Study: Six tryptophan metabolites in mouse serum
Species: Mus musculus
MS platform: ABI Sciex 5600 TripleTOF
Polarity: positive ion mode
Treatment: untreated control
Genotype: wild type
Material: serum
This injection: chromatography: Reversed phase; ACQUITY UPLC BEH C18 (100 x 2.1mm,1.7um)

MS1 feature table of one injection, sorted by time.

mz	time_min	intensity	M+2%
345.1520	5.62	2.4e2	-
302.1924	5.66	4.5e2	-
227.1259	5.70	2.2e3	-
213.1099	5.70	5.8e2	-
283.1498	5.70	2.4e2	-
425.1662	5.74	3.3e3	-
311.1453	5.74	6.1e2	-
295.1150	5.74	3.3e2	-
279.1142	5.74	3.0e2	-
437.2324	5.78	3.9e3	-
765.3692	5.78	2.2e3	-
432.2756	5.78	1.7e3	-
153.0910	5.78	1.6e3	-
335.1437	5.78	9.2e2	-
143.9588	5.78	6.6e2	-
265.1393	5.78	6.3e2	-
131.9287	5.78	4.7e2	-
257.1375	5.78	4.4e2	-
56.0119	5.78	3.6e2	-
413.2610	5.78	2.8e2	-
100.9566	5.78	1.8e2	-
267.1178	5.82	5.1e2	-
154.9656	5.82	1.7e2	-
428.1842	5.86	4.1e3	-
225.1084	5.86	1.4e3	-
167.1053	5.86	5.0e2	-
279.1581	5.86	2.4e2	-
134.0803	5.86	1.9e2	-
499.2834	5.90	6.7e2	-
203.0517	5.90	3.6e2	-
124.0861	5.90	2.5e2	-
81.9371	5.90	2.2e2	-
263.1227	5.90	2.0e2	-
140.9618	5.90	1.5e2	-
243.1182	5.94	2.7e2	-
196.0929	5.98	4.2e3	-
166.0851	5.98	7.7e2	-
194.0788	5.98	6.6e2	-
55.0088	5.98	2.9e2	-
205.0815	5.98	1.5e2	-
